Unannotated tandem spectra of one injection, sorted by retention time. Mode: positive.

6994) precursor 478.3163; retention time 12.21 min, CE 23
**Main peaks, above 25% of base peak** 61.5058 / 82.6115 / 87.8309 / 145.4260 / 186.2004 / 200.4814 / 212.8430

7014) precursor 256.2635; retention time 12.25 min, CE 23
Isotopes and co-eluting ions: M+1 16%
**Main peaks, above 25% of base peak** 256.2633
**Other peaks, below 25%** 256.1863

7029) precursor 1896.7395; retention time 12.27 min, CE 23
**Main peaks, above 25% of base peak** 647.5731 / 648.5765
**Other peaks, below 25%** 279.2291

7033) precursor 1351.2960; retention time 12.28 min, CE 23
**Main peaks, above 25% of base peak** 334.2921 / 391.1575 / 517.2642 / 528.1163 / 578.6428 / 625.1695

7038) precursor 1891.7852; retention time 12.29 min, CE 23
**Main peaks, above 25% of base peak** 369.3519 / 370.3559
**Other peaks, below 25%** 180.6982 / 198.2921 / 203.0711 / 210.4224 / 224.6538 / 228.3407 / 372.2319 / 799.4191 / 1460.9840 / 1742.1931

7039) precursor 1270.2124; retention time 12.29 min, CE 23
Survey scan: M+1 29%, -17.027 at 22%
**Main peaks, above 25% of base peak** 369.3522 / 370.3545 / 371.3586
**Other peaks, below 25%** 135.0461 / 355.9992 / 1236.8354

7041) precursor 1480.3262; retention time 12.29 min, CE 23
**Main peaks, above 25% of base peak** 855.7393 / 856.7446
**Other peaks, below 25%** 209.9225 / 217.8689 / 299.7205 / 330.3525 / 366.9764 / 489.9696 / 854.0859 / 1380.8834 / 1435.0514

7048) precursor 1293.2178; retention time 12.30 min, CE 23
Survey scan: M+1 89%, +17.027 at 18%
**Main peaks, above 25% of base peak** 369.3515 / 370.3550
**Other peaks, below 25%** 439.8735 / 633.2942 / 1264.6228

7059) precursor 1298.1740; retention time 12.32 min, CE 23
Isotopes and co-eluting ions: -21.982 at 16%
**Main peaks, above 25% of base peak** 673.5889 / 674.5923
**Other peaks, below 25%** 305.2452 / 647.5750 / 648.5767

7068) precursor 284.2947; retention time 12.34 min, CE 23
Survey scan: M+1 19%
**Main peaks, above 25% of base peak** 284.2947

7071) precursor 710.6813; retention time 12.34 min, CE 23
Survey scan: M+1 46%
**Main peaks, above 25% of base peak** 86.0488 / 86.0602 / 87.1173 / 105.9898 / 459.9248 / 553.2481 / 570.0743 / 588.5384 / 631.9748

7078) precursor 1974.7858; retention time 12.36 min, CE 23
**Main peaks, above 25% of base peak** 673.5887 / 674.5925
**Other peaks, below 25%** 305.2455

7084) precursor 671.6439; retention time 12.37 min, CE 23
**Main peaks, above 25% of base peak** 102.1279 / 193.2101 / 287.9468 / 306.7678 / 342.1222 / 346.3636 / 347.6538 / 482.4286 / 510.4616 / 583.1901 / 639.5941

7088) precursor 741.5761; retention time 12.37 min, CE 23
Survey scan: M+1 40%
**Main peaks, above 25% of base peak** 90.9765 / 673.5901
**Other peaks, below 25%** 107.9258 / 160.0350 / 185.9752 / 484.3145 / 542.7797

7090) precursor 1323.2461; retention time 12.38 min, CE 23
**Main peaks, above 25% of base peak** 673.5892
**Other peaks, below 25%** 305.2455 / 369.3518 / 370.3556

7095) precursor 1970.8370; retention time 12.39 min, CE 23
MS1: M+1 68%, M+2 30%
**Main peaks, above 25% of base peak** 369.3519 / 370.3560 / 1155.7861
**Other peaks, below 25%** 169.8244 / 178.5488 / 203.0711 / 321.7927 / 432.5076 / 471.7012 / 551.1064 / 741.5389

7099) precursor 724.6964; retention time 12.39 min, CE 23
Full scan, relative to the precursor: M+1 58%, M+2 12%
**Main peaks, above 25% of base peak** 77.8808 / 83.0108 / 114.9253 / 341.2756

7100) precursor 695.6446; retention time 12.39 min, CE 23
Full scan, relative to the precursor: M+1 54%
**Main peaks, above 25% of base peak** 157.8603 / 202.0656 / 262.0508 / 581.0489

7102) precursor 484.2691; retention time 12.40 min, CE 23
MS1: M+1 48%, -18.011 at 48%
**Main peaks, above 25% of base peak** 399.1771 / 484.2751
**Other peaks, below 25%** 161.0064 / 195.9131 / 208.9541 / 217.9504 / 329.3423 / 467.3582

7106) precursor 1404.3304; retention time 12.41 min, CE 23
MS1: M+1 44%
**Main peaks, above 25% of base peak** 194.8862 / 204.2190 / 545.0829 / 562.9496 / 839.0188

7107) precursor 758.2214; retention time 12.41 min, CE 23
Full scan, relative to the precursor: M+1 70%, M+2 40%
**Main peaks, above 25% of base peak** 184.0733 / 281.0507 / 299.0617 / 355.0701 / 359.0287 / 415.0365 / 429.0886 / 503.1072
**Other peaks, below 25%** 80.9480 / 107.9671 / 149.0451 / 167.0556 / 221.0848 / 225.0442 / 239.0952 / 295.1039 / 341.0184 / 504.1056 / 758.2181

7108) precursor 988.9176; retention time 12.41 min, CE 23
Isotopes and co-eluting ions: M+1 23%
**Main peaks, above 25% of base peak** 103.1310
**Other peaks, below 25%** 189.1616 / 229.2903 / 232.1068 / 287.9010

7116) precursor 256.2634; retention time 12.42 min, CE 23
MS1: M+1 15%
**Main peaks, above 25% of base peak** 256.2633
**Other peaks, below 25%** 256.1863

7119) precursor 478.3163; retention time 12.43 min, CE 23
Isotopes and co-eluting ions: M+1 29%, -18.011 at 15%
**Main peaks, above 25% of base peak** 57.9742 / 70.9979 / 78.0286 / 176.8786 / 300.1972 / 314.3351 / 318.8767 / 418.7156 / 421.4175

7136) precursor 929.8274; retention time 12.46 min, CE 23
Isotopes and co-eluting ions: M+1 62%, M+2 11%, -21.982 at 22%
**Main peaks, above 25% of base peak** 173.0624 / 257.8408 / 280.0387 / 435.8384 / 462.0274 / 578.2628 / 629.5488 / 630.5533 / 753.8740

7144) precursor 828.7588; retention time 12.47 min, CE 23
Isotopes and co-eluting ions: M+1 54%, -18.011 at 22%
**Main peaks, above 25% of base peak** 102.1279 / 219.1845 / 318.0399 / 462.4248 / 567.2690 / 657.2297 / 668.9247

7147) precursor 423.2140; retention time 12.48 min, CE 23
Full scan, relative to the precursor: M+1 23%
**Main peaks, above 25% of base peak** 423.2139
**Other peaks, below 25%** 61.9690 / 73.9057 / 85.1012 / 89.0000 / 133.0856 / 187.8211 / 213.9199 / 259.7439 / 354.2827

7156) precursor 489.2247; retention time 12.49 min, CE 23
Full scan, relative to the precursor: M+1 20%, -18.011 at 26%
**Main peaks, above 25% of base peak** 489.2252
**Other peaks, below 25%** 64.0603 / 131.8432 / 167.9626 / 213.2412 / 344.0685 / 348.1782 / 354.3996 / 377.1881 / 418.9962 / 433.2514

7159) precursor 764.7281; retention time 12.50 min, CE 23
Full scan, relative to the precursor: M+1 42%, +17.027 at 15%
**Main peaks, above 25% of base peak** 102.1277
**Other peaks, below 25%** 82.8805 / 116.0169 / 278.9587 / 293.2264 / 518.1187 / 607.3912 / 663.4560

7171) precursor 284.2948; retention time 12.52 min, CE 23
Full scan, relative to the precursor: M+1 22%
**Main peaks, above 25% of base peak** 284.2946

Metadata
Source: Homo sapiens
Acquired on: Thermo Orbitrap Exploris 240
Study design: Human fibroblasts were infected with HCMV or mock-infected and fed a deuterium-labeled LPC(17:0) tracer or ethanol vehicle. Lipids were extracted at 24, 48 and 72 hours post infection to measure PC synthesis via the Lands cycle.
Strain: HFF-hTERT fibroblasts
Material: cultured fibroblast cells
Treatment: HCMV infection (TB40/E-GFP)
Time: 72 hours post infection
Sample: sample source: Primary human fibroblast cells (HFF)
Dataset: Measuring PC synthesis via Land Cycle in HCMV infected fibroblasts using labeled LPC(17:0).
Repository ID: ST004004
